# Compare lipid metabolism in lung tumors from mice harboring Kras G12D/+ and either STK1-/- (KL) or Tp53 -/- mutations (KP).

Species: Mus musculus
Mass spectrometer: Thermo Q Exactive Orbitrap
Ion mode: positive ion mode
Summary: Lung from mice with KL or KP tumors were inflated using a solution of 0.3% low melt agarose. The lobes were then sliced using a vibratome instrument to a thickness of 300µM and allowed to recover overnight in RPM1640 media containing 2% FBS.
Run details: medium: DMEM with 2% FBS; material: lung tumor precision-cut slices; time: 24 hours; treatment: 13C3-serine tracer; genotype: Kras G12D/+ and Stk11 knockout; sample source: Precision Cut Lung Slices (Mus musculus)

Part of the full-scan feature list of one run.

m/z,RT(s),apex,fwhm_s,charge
698.255,795,4.3e6,5,1
938.793,795,2.0e6,8,-
702.588,795,1.6e6,6,1
626.572,795,1.3e6,8,1
1280.352,795,8.8e5,9,-
1000.760,795,8.4e5,3,-
836.543,795,8.1e5,24,-
611.560,795,6.6e5,4,-
839.554,795,6.5e5,6,-
666.545,795,6.5e5,5,-
917.700,795,4.5e6,13,1
664.624,795,4.2e6,5,1
877.725,795,2.5e6,15,-
583.509,795,9.6e5,7,-
904.735,795,8.1e5,10,-
721.558,795,6.7e5,16,-
1001.835,795,5.8e5,12,-
563.503,796,4.5e6,5,1
952.744,796,2.1e6,14,-
1136.804,796,1.3e6,7,1
827.663,796,1.3e6,6,-
608.527,796,1.0e6,4,-
984.895,796,9.4e5,13,-
604.603,796,7.0e5,4,-
598.541,796,5.0e6,6,1
806.648,796,1.8e6,5,1
806.761,796,1.7e6,15,1
939.795,796,1.5e6,10,1
613.519,796,1.2e6,5,1
567.529,796,5.9e5,5,-
885.730,796,5.8e5,5,-
722.681,797,4.7e6,15,1
617.533,797,4.1e6,5,-
766.655,797,3.6e6,5,1
973.805,797,2.7e6,13,-
775.668,797,2.1e6,6,1
848.616,797,2.0e6,6,1
888.801,797,1.5e6,32,-
716.603,797,1.3e6,6,1
927.784,797,1.1e6,8,1
938.853,797,9.1e5,7,-
967.715,797,8.9e5,15,-
906.759,797,8.4e5,15,-
745.622,797,8.3e5,4,-
519.477,797,7.8e5,7,-
632.598,797,5.9e5,4,-
648.556,797,5.9e5,9,-
732.591,797,5.7e6,5,1
890.663,797,4.5e6,7,1
1074.773,797,2.8e6,5,1
846.637,797,1.4e6,8,1
1279.353,797,1.3e6,8,-
1276.355,797,1.2e6,8,-
893.700,797,9.0e5,10,1
879.745,797,8.5e5,10,-
684.577,797,8.3e5,6,-
950.797,797,8.1e5,7,-
999.811,797,7.5e5,13,-
980.856,797,7.2e5,5,-
1775.509,797,6.8e5,5,-
657.485,797,6.1e5,5,-
782.608,798,3.8e6,5,1
885.810,798,6.2e5,18,-
926.781,799,2.0e6,8,-
832.664,799,1.1e6,5,1
540.535,799,7.1e5,5,-
724.687,799,7.0e5,19,-
934.814,799,9.8e5,22,-
851.671,799,9.5e5,7,-
910.776,799,8.0e5,3,-
1729.523,799,6.1e5,6,-
1776.512,799,5.9e5,6,-
1574.329,800,1.4e6,4,1
630.618,800,1.1e6,6,1
718.610,800,1.0e6,7,-
648.629,800,7.9e5,5,1
682.634,800,7.5e5,6,-
801.685,800,3.3e6,5,1
917.836,800,8.1e5,11,-
792.671,801,4.5e6,6,1
850.669,801,1.6e6,7,-
900.783,801,1.4e6,6,-
1050.774,801,1.0e6,5,1
799.640,801,8.2e5,5,-
668.561,801,8.1e5,4,-
614.522,801,7.3e5,3,-
771.638,801,4.9e6,6,1
630.546,801,3.3e6,6,-
643.548,801,1.0e6,7,-
1600.347,802,5.0e6,5,1
651.535,802,1.1e6,10,-
830.606,802,8.9e5,7,-
845.725,802,7.3e5,2,-
1730.525,802,6.3e5,8,-
1648.341,802,7.8e5,4,-
594.582,803,4.0e6,5,1
669.545,803,1.5e6,8,1
838.677,803,1.4e6,13,-
631.549,803,1.4e6,6,-
821.734,803,1.3e6,9,-
825.748,803,1.1e6,7,-
728.603,803,7.9e5,8,-
832.661,803,6.6e5,4,-
1631.379,803,6.1e5,5,-
576.571,803,3.5e6,6,1
1548.251,803,9.8e5,11,-
1635.419,803,7.8e5,6,1
851.641,804,2.1e6,13,1
552.571,804,1.4e6,6,1
879.745,804,7.0e5,6,-
791.636,804,3.7e6,9,-
844.723,804,9.1e5,8,-
1593.268,804,5.8e5,7,-
1547.246,805,1.0e6,7,-
542.514,805,6.1e5,5,-
618.545,805,4.8e6,7,1
849.657,805,2.3e6,8,-
1026.774,805,1.2e6,7,1
808.612,805,7.6e5,12,-
525.488,805,6.7e5,5,-
1549.253,805,6.6e5,8,-
824.614,806,2.6e6,7,1
648.556,806,1.2e6,6,-
1051.779,806,5.7e5,3,-
848.652,807,3.1e6,9,-
626.635,807,1.9e6,6,-
957.866,807,7.9e5,22,-
959.790,807,7.5e5,18,-
861.764,807,6.3e5,9,-
608.624,807,2.1e6,3,-
756.589,807,1.9e6,14,1
792.640,807,1.6e6,7,-
1684.543,807,7.8e5,15,-
806.608,808,2.3e6,8,-
649.623,808,2.0e6,6,1
594.545,808,1.0e6,7,-
919.707,808,5.7e5,8,-
611.561,808,4.1e6,5,1
646.598,808,3.4e6,6,1
932.807,808,3.1e6,30,-
933.811,808,3.0e6,13,-
648.620,808,2.2e6,5,-
1424.249,808,1.8e6,6,-
807.574,808,9.5e5,16,-
794.644,808,8.4e5,8,-
531.462,808,7.6e5,2,-
742.620,808,6.6e5,8,-
595.548,808,6.4e5,6,-
904.738,808,5.8e5,7,-
905.758,809,1.7e6,15,-
774.602,809,1.7e6,8,-
651.553,810,2.9e6,5,1
958.786,810,1.2e6,18,-
629.572,810,1.1e6,4,-
864.838,810,8.7e5,14,1
984.894,810,8.4e5,18,-
760.609,810,7.5e5,11,1
607.470,810,4.0e6,6,1
818.654,810,2.2e6,10,1
782.607,810,2.0e6,10,-
598.540,810,1.1e6,5,-
600.555,810,9.2e5,4,-
821.742,810,8.2e5,7,-
529.510,810,8.2e5,6,-
846.636,810,6.7e5,5,-
1155.048,811,2.8e6,4,1
600.520,811,2.3e6,5,-
624.556,811,1.9e6,8,1
807.610,811,1.8e6,7,-
1425.253,811,1.8e6,6,1
874.670,811,1.6e6,7,1
589.519,811,1.4e6,7,1
906.758,811,1.1e6,13,-
757.555,811,8.7e5,8,-
784.609,811,7.5e5,10,-
740.523,811,6.0e5,8,-
1117.992,811,1.3e6,4,1
786.683,812,2.7e6,5,1
854.800,812,1.7e6,13,-
572.524,812,6.2e5,6,-
549.487,812,4.2e6,8,1
871.715,812,2.7e6,14,-
775.605,812,1.0e6,9,-
1547.246,812,5.7e5,4,-
908.770,813,5.4e6,20,1
788.689,813,4.5e6,5,-
800.653,813,3.2e6,14,1
644.551,813,3.0e6,5,-
892.807,813,8.7e5,13,-
791.563,813,7.4e5,8,-
808.740,813,7.0e5,15,-
1683.538,813,8.2e5,7,-
758.605,813,6.8e5,7,-
645.545,814,1.6e6,7,-
748.528,814,8.7e5,19,-
996.734,814,8.0e5,5,-
845.647,814,7.8e5,5,-
578.587,814,7.4e5,5,-
830.708,815,3.1e6,6,1
1050.775,815,1.6e6,5,1
